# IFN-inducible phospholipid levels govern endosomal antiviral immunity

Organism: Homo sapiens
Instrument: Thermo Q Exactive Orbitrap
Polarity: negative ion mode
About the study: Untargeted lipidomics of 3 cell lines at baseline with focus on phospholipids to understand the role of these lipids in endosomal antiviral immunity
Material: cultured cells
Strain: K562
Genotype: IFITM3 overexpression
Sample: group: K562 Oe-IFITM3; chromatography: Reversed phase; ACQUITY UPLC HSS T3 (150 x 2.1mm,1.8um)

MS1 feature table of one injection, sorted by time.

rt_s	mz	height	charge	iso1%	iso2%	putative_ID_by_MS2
53	667.068	5.1e4	1	38	51
54	606.077	3.5e5	1	21	4
54	565.050	1.6e5	1	18	5
55	443.000	1.5e5	-	-	-
55	216.854	3.9e4	-	-	-
56	343.074	2.1e6	1	21	4
56	662.105	1.6e5	-	-	-
56	305.070	1.2e5	2	24	-
56	540.055	9.7e4	-	-	-
58	760.082	9.6e4	-	-	-
59	292.925	4.8e6	-	-	-
59	441.051	3.6e6	1	21	3
59	196.895	3.6e6	-	-	-
59	178.884	2.0e6	-	-	-
59	331.073	1.6e6	1	12	-
59	191.020	1.6e6	1	7	-	Citric acid, C6H8O7 [M-H]-
59	390.902	1.3e6	-	-	-
59	174.041	7.2e5	1	7	-
59	611.147	5.1e5	1	28	10
59	197.895	4.5e5	1	12	-
59	179.884	2.4e5	1	14	-
59	414.847	2.2e5	-	-	-
59	447.820	1.9e5	-	-	-
59	299.084	1.7e5	1	23	-
59	238.942	1.7e5	-	-	-
59	320.064	1.4e5	-	-	-	C11H14NO10-
59	426.024	1.4e5	-	-	-
59	446.822	1.3e5	-	-	-
59	242.860	1.2e5	-	-	-
59	259.023	1.1e5	-	-	-
59	302.053	1.1e5	-	-	-
59	334.881	1.1e5	-	-	-
59	402.996	1.1e5	-	-	-	Uridine 5'-diphosphate, C9H14N2O12P2 [M-H]-
59	240.860	9.6e4	-	-	-
59	150.012	9.4e4	-	-	-
59	236.862	9.1e4	-	-	-
59	198.893	9.1e4	-	-	-
59	244.023	8.8e4	-	-	-
59	154.975	8.7e4	-	-	-
59	239.861	8.4e4	-	-	-
59	505.990	8.4e4	-	-	-
59	526.826	7.8e4	-	-	-
59	428.847	7.2e4	-	-	-
59	412.871	6.5e4	-	-	-
59	180.900	6.4e4	-	-	-
59	346.057	6.3e4	-	-	-
59	274.851	6.1e4	-	-	-
59	482.963	6.1e4	-	-	-
59	330.872	5.9e4	-	-	-
59	244.863	5.7e4	-	-	-
59	180.882	5.6e4	-	-	-
59	241.861	5.4e4	-	-	-
59	304.062	5.1e4	-	-	-
59	312.861	4.9e4	-	-	-
59	238.860	4.8e4	-	-	-
59	268.852	4.7e4	-	-	-
59	255.093	4.1e4	-	-	-
59	173.009	4.1e4	-	-	-
59	457.046	4.0e4	-	-	-
59	352.083	3.9e4	-	-	-
59	271.851	3.9e4	-	-	-
59	333.060	3.8e4	-	-	-
59	359.069	3.8e4	-	-	-
60	194.946	2.7e7	-	-	-
60	176.936	2.1e7	-	-	-
60	158.925	1.7e6	-	-	-
60	314.907	4.8e5	-	-	-
60	272.090	3.6e5	1	14	-
60	174.947	2.0e5	-	-	-
60	177.860	1.3e5	-	-	-
60	184.985	1.0e5	-	-	-
60	182.861	7.9e4	-	-	-
60	338.990	7.9e4	-	-	-
60	182.856	6.3e4	-	-	-
62	237.092	7.1e6	-	-	-
62	218.104	2.2e6	-	-	-	C9H16NO5-
62	165.837	7.0e5	-	-	-
62	163.840	6.9e5	-	-	-
62	187.097	1.8e5	-	-	-
63	154.928	5.2e6	-	-	-
64	338.938	3.5e6	-	-	-
64	340.935	2.2e6	-	-	-
64	258.914	1.6e6	-	-	-
64	340.918	1.2e6	-	-	-
65	362.983	1.1e7	1	8	30
65	444.986	1.0e7	1	12	34
65	526.990	9.7e6	1	13	32
65	280.980	5.7e6	-	-	-
65	512.974	4.2e6	1	11	29
65	430.970	3.7e6	-	-	-
65	348.967	3.3e6	-	-	-
65	666.952	2.7e6	-	-	-
65	420.942	2.7e6	-	-	-
65	364.962	2.5e6	-	-	-
65	748.956	2.0e6	-	-	-
65	446.966	2.0e6	-	-	-
65	830.960	1.9e6	-	-	-
65	282.977	1.8e6	-	-	-
65	266.964	1.6e6	-	-	-
65	198.975	1.5e6	-	-	-
65	750.953	1.4e6	-	-	-
65	912.963	1.3e6	-	-	-
65	816.943	1.2e6	-	-	-
65	350.964	1.1e6	-	-	-
65	432.968	1.1e6	-	-	-
65	760.982	1.1e6	-	-	-
65	580.962	1.0e6	-	-	-
65	498.958	7.9e5	-	-	-
65	416.955	6.7e5	-	-	-
65	268.961	6.6e5	-	-	-
65	200.955	5.1e5	-	-	-
65	582.959	2.8e5	-	-	-
67	608.993	8.4e6	1	14	26
67	690.997	6.7e6	1	20	30
67	773.000	4.7e6	-	-	-
67	594.978	4.0e6	1	16	30
67	855.004	3.8e6	-	-	-
67	676.981	3.7e6	1	17	34
67	758.984	2.7e6	-	-	-
67	840.988	2.2e6	-	-	-
67	1019.011	1.6e6	1	28	42
67	774.998	1.5e6	-	-	-
67	1004.995	1.2e6	1	31	42
67	706.971	1.1e6	-	-	-
67	542.964	9.6e5	-	-	-
67	1101.013	8.9e5	-	-	-
67	1086.999	8.8e5	1	39	-
67	662.965	8.7e5	-	-	-
67	788.974	8.7e5	-	-	-
67	624.967	8.5e5	-	-	-
67	870.978	8.3e5	-	-	-
67	939.005	7.5e5	-	-	-
67	952.980	7.1e5	-	-	-
67	460.960	6.1e5	-	-	-
67	938.012	5.9e5	-	-	-
67	1183.020	5.2e5	-	-	-
67	1034.984	5.1e5	-	-	-
67	1169.002	4.5e5	-	-	-
67	990.975	4.0e5	-	-	-
67	1124.976	4.0e5	-	-	-
67	1110.958	3.9e5	-	-	-
67	872.976	3.4e5	-	-	-
67	806.991	3.1e5	-	-	-
67	1206.978	3.1e5	-	-	-
67	970.999	2.9e5	-	-	-
67	528.948	2.8e5	-	-	-
67	462.958	2.5e5	-	-	-
67	1072.977	2.3e5	-	-	-
68	387.027	5.6e7	1	12	3
68	469.031	4.8e7	1	14	4
68	551.034	4.3e7	1	15	4
68	305.024	3.9e7	1	9	2
68	633.038	3.2e7	1	18	5
68	715.041	2.5e7	1	21	6
68	537.018	1.8e7	1	14	4
68	223.020	1.7e7	1	6	1
68	373.012	1.7e7	1	10	2
68	455.015	1.6e7	1	14	3
68	797.045	1.5e7	1	23	6
68	619.022	1.5e7	1	18	4
68	701.025	1.4e7	1	19	6
68	291.008	1.1e7	1	8	-
68	879.048	9.3e6	1	23	8
68	783.029	8.2e6	1	22	6
68	567.008	6.4e6	1	14	8
68	865.032	6.3e6	1	23	8
68	961.051	6.1e6	1	25	-
68	649.012	5.6e6	1	17	10
68	731.015	5.2e6	1	21	12
68	485.005	4.8e6	1	14	7
68	947.036	4.4e6	1	27	8
68	523.003	3.9e6	1	13	-
68	813.019	3.5e6	1	19	11
68	605.006	3.4e6	1	19	-
68	209.004	3.4e6	1	6	-
68	1043.055	3.2e6	1	28	-
68	440.999	2.9e6	1	11	-
68	895.022	2.8e6	1	22	-
68	769.013	2.6e6	1	21	-
68	1029.039	2.5e6	1	25	-
68	358.996	2.4e6	1	11	-
68	977.026	1.7e6	1	31	-
68	1125.059	1.4e6	-	-	-
68	963.009	1.4e6	-	-	-
68	1111.043	1.2e6	-	-	-
68	1059.031	1.0e6	-	-	-
68	1193.044	7.1e5	-	-	-
68	1097.028	6.1e5	-	-	-
68	856.961	4.5e5	-	-	-
68	774.958	4.0e5	-	-	-
68	790.971	3.2e5	-	-	-
68	938.965	3.2e5	-	-	-
68	692.951	2.4e5	-	-	-
68	169.301	1.9e5	-	-	-
68	724.987	1.8e5	-	-	-
69	687.010	3.9e6	1	16	4
69	403.001	3.8e6	1	12	-
69	634.996	3.0e6	1	17	12
69	716.999	2.9e6	1	21	9
69	552.993	2.8e6	1	14	8
69	799.003	2.2e6	1	21	-
69	851.017	2.2e6	1	22	12
69	881.006	1.8e6	-	-	-
69	470.989	1.7e6	1	14	-
69	320.998	1.6e6	-	-	-
69	933.020	1.6e6	1	24	18
69	276.993	1.4e6	-	-	-
69	528.969	1.4e6	-	-	-
69	388.986	1.0e6	-	-	-
69	1015.023	9.1e5	-	-	-
69	702.984	8.9e5	-	-	-
69	1045.013	8.2e5	-	-	-
69	620.980	7.7e5	-	-	-
69	784.987	6.5e5	-	-	-
69	866.990	6.4e5	-	-	-
69	754.998	5.9e5	-	-	-
69	746.991	5.6e5	-	-	-
69	156.990	5.2e5	-	-	-
69	948.993	5.2e5	-	-	-
69	664.986	5.2e5	-	-	-
69	1179.031	4.4e5	-	-	-
69	1127.016	4.1e5	-	-	-
69	582.982	4.0e5	-	-	-
69	1030.996	3.9e5	-	-	-
69	814.978	3.6e5	-	-	-
69	306.982	3.6e5	-	-	-
69	919.007	3.5e5	-	-	-
69	500.979	3.1e5	-	-	-
69	650.970	3.0e5	-	-	-
69	732.975	2.6e5	-	-	-
69	568.967	2.1e5	-	-	-
70	610.972	7.8e5	-	-	-
70	672.995	7.3e5	-	-	-
70	590.991	6.6e5	-	-	-
70	538.977	6.4e5	-	-	-
70	837.003	4.0e5	1	50	-
70	456.974	3.1e5	-	-	-
70	656.999	2.4e5	-	-	-
70	739.002	2.4e5	-	-	-
70	688.969	2.0e5	-	-	-
70	770.972	1.8e5	-	-	-
70	374.970	1.8e5	-	-	-
70	468.947	1.5e5	-	-	-
70	648.927	1.5e5	-	-	-
72	282.959	2.8e6	1	4	-
72	432.950	8.7e5	-	-	-
72	514.953	7.4e5	-	-	-
72	508.987	6.4e5	-	-	-
72	596.956	5.3e5	-	-	-
72	426.984	4.9e5	-	-	-
72	618.939	4.4e5	-	-	-
72	344.980	3.9e5	-	-	-
72	462.940	3.1e5	-	-	-
72	194.989	3.0e5	-	-	-
72	380.936	2.9e5	-	-	-
72	427.020	2.8e5	-	-	-
72	544.943	2.7e5	-	-	-
72	686.927	2.5e5	-	-	-
72	626.944	2.3e5	-	-	-
72	536.935	2.3e5	-	-	-
72	509.023	2.3e5	-	-	-
72	574.995	2.1e5	-	-	-
72	606.965	2.0e5	-	-	-
72	448.924	1.9e5	-	-	-
72	642.983	1.8e5	-	-	-
72	604.923	1.8e5	-	-	-
72	582.940	1.7e5	-	-	-
72	365.965	1.7e5	-	-	-
72	576.975	1.6e5	-	-	-
72	560.980	1.5e5	-	-	-
72	492.992	1.4e5	-	-	-
72	524.961	1.2e5	-	-	-
72	410.989	1.2e5	-	-	-
72	588.906	1.1e5	-	-	-
73	178.972	1.5e6	-	-	-
73	268.943	1.2e6	-	-	-
73	350.946	1.0e6	-	-	-
73	260.977	5.8e5	-	-	-
73	298.933	3.4e5	-	-	-
73	336.931	2.9e5	-	-	-
73	345.017	2.9e5	-	-	-
73	418.934	2.8e5	-	-	-
73	500.938	2.7e5	-	-	-
73	413.005	2.3e5	-	-	-
73	262.977	2.1e5	-	-	-
73	331.001	2.0e5	-	-	-
73	495.008	1.7e5	-	-	-
73	342.897	1.7e5	-	-	-
73	366.920	1.5e5	-	-	-
73	263.013	1.2e5	-	-	-
73	478.976	1.1e5	-	-	-
73	480.990	1.1e5	-	-	-
73	522.919	1.1e5	-	-	-
73	396.973	1.0e5	-	-	-
73	492.888	9.6e4	-	-	-
73	574.891	9.2e4	-	-	-
73	546.964	9.2e4	-	-	-
73	516.911	8.5e4	-	-	-
73	590.907	6.7e4	-	-	-
73	326.902	6.5e4	-	-	-
75	164.957	4.2e5	-	-	-
75	254.927	2.3e5	-	-	-
75	246.961	1.8e5	-	-	-
75	260.893	1.7e5	-	-	-
75	284.917	1.5e5	-	-	-
75	186.939	1.4e5	-	-	-
75	328.881	1.1e5	-	-	-
75	181.009	9.7e4	-	-	-
75	154.928	8.7e4	-	-	-
75	238.911	5.6e4	-	-	-
75	352.905	5.4e4	-	-	-
75	302.904	4.9e4	-	-	-
75	382.957	4.9e4	-	-	-
75	314.970	4.4e4	-	-	-
75	358.871	4.3e4	-	-	-
75	242.081	4.2e4	-	-	-
75	328.986	3.9e4	-	-	-
75	306.899	3.9e4	-	-	-
75	156.925	3.8e4	-	-	-
76	216.929	1.6e5	-	-	-
76	198.918	7.8e4	-	-	-
76	194.947	5.2e4	-	-	-
76	232.966	4.0e4	-	-	-
76	246.982	3.8e4	-	-	-
77	176.936	4.7e4	-	-	-
80	203.033	1.4e5	-	-	-
80	189.017	8.8e4	-	-	-
80	160.935	7.2e4	-	-	-
80	162.893	4.5e4	-	-	-
81	164.071	4.5e4	-	-	-
83	168.989	1.5e5	-	-	-
83	212.980	5.1e4	-	-	-
84	315.183	4.6e4	-	-	-
92	243.161	1.2e5	1	15	-
102	242.177	6.7e5	1	14	1	C13H24NO3-
103	150.067	4.5e4	-	-	-
122	201.026	1.1e5	-	-	-
135	165.041	1.3e5	1	5	7
139	268.984	5.6e4	-	-	-
146	234.976	2.9e5	-	-	-
147	164.083	4.1e4	1	10	-
154	187.010	4.2e4	-	-	-
160	217.003	4.5e5	-	-	-
160	223.029	5.9e4	-	-	-
161	301.098	5.3e4	1	9	-
162	319.071	6.9e4	-	-	-
162	225.111	6.8e4	1	8	-
162	320.068	5.1e4	-	-	-
163	235.974	4.0e5	-	-	-
163	236.972	1.2e5	-	-	-
167	150.067	4.8e4	1	9	-
177	177.968	8.8e4	-	-	-
181	202.988	1.7e5	-	-	-
187	221.958	6.0e4	-	-	-
188	318.981	3.4e5	1	8	-
188	362.971	1.4e5	1	8	-
218	368.978	5.0e5	1	7	-
218	412.968	2.2e5	1	9	-
219	447.136	3.5e5	1	22	4
219	248.081	1.2e5	2	28	-
221	157.123	1.4e5	1	9	-
221	179.071	6.6e4	1	10	-
223	497.170	9.8e4	-	-	-
239	283.193	4.4e4	1	20	-
244	418.975	4.6e4	-	-	-
250	282.209	8.8e4	1	20	-	C16H28NO3-
255	223.029	3.6e5	1	3	10
255	239.060	2.0e5	-	-	-
255	224.028	5.5e4	1	8	-
266	171.139	6.4e4	1	15	-
278	211.134	8.5e4	1	10	-	C12H19O3-
282	401.304	5.6e4	1	27	-
282	387.288	4.0e4	1	26	-
290	265.149	4.9e7	1	13	4
290	553.287	5.8e5	1	28	-	C24H50NaO8S2-
290	350.127	5.4e5	1	13	4
290	589.358	4.5e5	-	-	-
290	365.074	2.7e5	-	-	-
290	531.305	2.2e5	-	-	-	C24H51O8S2-
290	298.158	2.0e5	-	-	-
290	347.152	1.9e5	1	19	-
290	333.137	1.7e5	1	12	-
290	241.192	1.6e5	-	-	-
290	347.189	7.6e4	-	-	-
290	265.597	7.0e4	-	-	-
290	185.155	6.1e4	-	-	-
290	190.859	5.7e4	-	-	-
290	243.900	5.7e4	-	-	-
290	238.913	5.4e4	-	-	-
290	323.107	4.7e4	1	23	47
290	192.856	4.4e4	-	-	-
290	405.067	4.4e4	1	28	-
290	200.859	4.1e4	-	-	-
291	264.698	5.8e4	-	-	-
300	297.154	1.0e6	-	-	-
304	299.150	4.9e4	-	-	-
322	309.175	4.9e5	1	16	-
322	323.170	3.8e4	1	27	-
325	279.165	1.0e5	1	16	3
333	393.173	5.2e4	-	-	-
